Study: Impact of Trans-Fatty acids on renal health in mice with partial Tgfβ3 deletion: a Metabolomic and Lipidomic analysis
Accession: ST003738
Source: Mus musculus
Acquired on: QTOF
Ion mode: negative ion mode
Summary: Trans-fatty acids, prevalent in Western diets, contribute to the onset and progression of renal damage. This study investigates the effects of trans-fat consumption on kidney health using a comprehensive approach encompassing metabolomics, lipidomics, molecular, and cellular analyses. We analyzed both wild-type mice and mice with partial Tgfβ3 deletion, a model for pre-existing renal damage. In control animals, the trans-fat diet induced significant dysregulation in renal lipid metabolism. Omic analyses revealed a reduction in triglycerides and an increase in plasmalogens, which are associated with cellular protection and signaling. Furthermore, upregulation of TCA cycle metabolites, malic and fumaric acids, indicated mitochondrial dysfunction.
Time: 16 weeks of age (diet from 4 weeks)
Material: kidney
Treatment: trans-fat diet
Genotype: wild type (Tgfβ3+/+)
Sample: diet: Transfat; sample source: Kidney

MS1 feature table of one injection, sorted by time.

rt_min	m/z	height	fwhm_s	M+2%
34.27	233.949	1.2e3	107	-
34.29	128.975	2.6e3	219	-
34.29	297.903	1.5e3	84	-
34.29	444.009	9.8e2	13	-
34.32	255.942	1.1e3	7	-
34.36	239.905	2.0e3	110	-
34.39	296.993	1.5e3	170	-
34.39	256.953	1.0e3	25	-
34.41	266.970	1.1e3	54	-
34.41	304.032	9.7e2	247	-
34.42	310.986	1.8e3	66	-
34.46	594.963	1.5e3	41	-
34.46	207.921	1.3e3	38	-
34.47	146.921	9.9e2	7	-
34.51	145.947	3.4e3	38	-
34.52	235.925	2.9e3	9	-
34.54	154.991	3.6e3	16	-
34.54	151.890	1.8e3	93	-
34.54	207.975	1.4e3	35	-
34.56	266.968	1.2e3	8	-
34.56	609.701	1.1e3	69	-
34.57	184.003	1.9e3	31	-
34.57	182.916	1.2e3	66	-
34.57	301.035	1.2e3	74	-
34.59	395.984	1.1e3	36	-
34.61	356.988	1.1e3	8	-
34.62	237.978	2.0e3	93	-
34.62	102.933	1.0e3	7	-
34.62	241.071	9.7e2	63	-
34.64	248.964	1.1e3	52	-
34.64	500.912	1.0e3	133	-
34.66	327.972	1.5e3	137	-
34.66	262.911	1.4e3	139	-
34.66	292.982	1.3e3	17	-
34.66	127.884	9.9e2	9	-
34.67	456.009	1.0e3	129	-
34.69	248.583	1.2e3	78	-
34.71	253.923	2.1e3	39	-
34.74	580.964	3.2e3	54	-
34.74	371.005	1.4e3	126	-
34.74	444.019	1.2e3	17	-
34.76	336.865	1.8e3	13	-
34.82	102.933	1.3e3	18	-
34.84	644.960	2.0e3	52	-
34.86	482.815	1.5e3	32	-
34.86	266.970	1.1e3	27	-
34.89	533.031	1.2e3	45	-
34.89	207.923	1.1e3	36	-
34.92	292.980	1.8e3	18	-
35.02	256.953	1.1e3	27	-
35.02	283.008	1.1e3	11	-
35.07	630.960	2.5e3	66	-
35.09	353.863	1.1e3	8	-
35.16	353.860	1.3e3	68	-
35.17	292.986	1.1e3	7	-
35.21	218.884	1.9e3	12	-
35.24	694.956	2.5e3	59	-
35.26	207.975	1.1e3	82	-
35.32	222.972	9.6e2	45	-
35.34	310.985	1.7e3	114	-
35.39	152.995	1.4e3	19	-
35.39	143.936	1.2e3	14	-
35.41	154.991	3.5e3	16	-
35.41	433.972	1.0e3	85	-
35.41	248.963	1.0e3	21	-
35.42	236.952	2.5e3	64	-
35.42	258.916	1.1e3	54	-
35.47	292.981	1.3e3	20	-
35.49	182.915	1.2e3	54	-
35.51	680.957	2.0e3	106	-
35.61	744.953	2.3e3	95	-
35.61	152.995	1.4e3	12	-
35.66	235.925	2.6e3	10	-
35.66	432.004	1.4e3	170	-
35.71	228.993	1.1e3	10	-
35.74	256.935	1.6e3	306	-
35.82	292.980	1.0e3	13	-
35.84	239.905	2.3e3	66	-
35.86	248.963	1.0e3	19	-
35.87	221.974	1.4e3	7	-
35.89	297.902	1.2e3	18	-
35.92	255.944	1.3e3	51	-
35.92	292.985	1.1e3	16	-
35.96	102.934	1.3e3	13	-
36.04	208.916	1.0e3	29	-
36.07	145.947	2.4e3	5	-
36.09	221.969	1.6e3	33	-
36.14	297.902	1.3e3	31	-
36.14	292.980	1.1e3	15	-
36.27	235.926	2.5e3	16	-
36.32	794.949	2.3e3	189	-
36.36	221.948	2.8e3	14	-
36.36	534.022	1.7e3	192	-
36.37	255.944	1.1e3	16	-
36.42	311.963	1.4e3	215	-
36.42	227.913	1.0e3	65	-
36.44	221.970	1.3e3	8	-
36.51	218.885	1.4e3	13	-
36.52	102.934	1.4e3	44	-
36.52	236.968	1.1e3	11	-
36.52	366.908	1.0e3	95	-
36.57	145.947	2.3e3	5	-
36.59	196.970	1.1e3	31	-
36.62	207.975	9.9e2	20	-
36.64	236.952	2.0e3	102	-
36.67	228.992	1.1e3	9	-
36.77	327.970	1.2e3	66	-
36.79	151.889	1.2e3	45	-
36.86	248.965	9.7e2	47	-
36.91	154.991	2.9e3	8	-
36.92	266.969	1.0e3	82	-
36.94	235.926	2.3e3	6	-
37.02	330.977	1.2e3	67	-
37.09	236.968	1.3e3	17	-
37.11	152.994	1.3e3	12	-
37.16	221.971	1.5e3	40	-
37.19	253.921	2.0e3	132	-
37.21	235.925	2.1e3	9	-
37.21	228.992	1.1e3	13	-
37.24	186.935	1.1e3	81	-
37.29	176.951	1.4e3	150	-
37.31	253.923	2.0e3	18	-
37.39	292.980	1.0e3	12	-
37.42	327.970	1.2e3	19	-
37.42	297.905	9.7e2	27	-
37.46	310.985	1.4e3	74	-
37.46	208.916	1.1e3	122	-
37.51	152.994	1.2e3	20	-
37.56	235.925	2.5e3	34	-
37.56	151.891	1.2e3	72	-
37.59	221.970	1.3e3	8	-
37.59	266.969	1.2e3	27	-
37.59	236.967	1.1e3	20	-
37.64	182.915	1.0e3	27	-
37.67	255.945	1.3e3	41	-
37.69	154.991	2.8e3	11	-
37.74	218.885	1.2e3	28	-
37.79	363.927	1.0e3	26	-
37.82	207.921	1.1e3	121	-
37.91	221.971	1.5e3	27	-
37.96	327.969	1.1e3	39	-
37.97	103.950	9.8e2	45	-
37.99	253.921	1.9e3	52	-
38.04	258.987	9.9e2	197	-
38.11	255.942	1.1e3	7	-
38.16	218.884	1.1e3	16	-
38.21	256.954	2.1e3	198	-
38.21	221.968	1.2e3	6	-
38.26	420.845	1.1e3	88	-
38.26	255.946	9.6e2	21	-
38.27	236.967	1.1e3	5	-
38.29	152.995	1.2e3	11	-
38.31	253.920	1.6e3	12	-
38.32	221.972	1.4e3	6	-
38.37	151.891	1.1e3	83	-
38.41	253.922	1.7e3	30	-
38.41	140.960	1.0e3	137	-
38.54	228.991	1.2e3	7	-
38.54	196.970	1.1e3	112	-
38.57	235.926	2.0e3	14	-
38.61	221.970	1.3e3	44	-
38.66	218.885	9.7e2	19	-
38.72	310.986	1.1e3	22	-
38.77	255.944	1.1e3	47	-
38.97	99.946	1.0e3	13	-
38.99	218.884	1.2e3	19	-
39.34	221.976	1.1e3	9	-
39.36	292.982	1.0e3	17	-
39.36	176.953	9.9e2	10	-
39.39	218.885	1.1e3	31	-
39.42	154.991	1.8e3	11	-
39.66	235.926	2.0e3	20	-
39.66	221.974	1.1e3	6	-
39.69	236.969	1.2e3	12	-
39.82	93.035	2.6e3	10	-
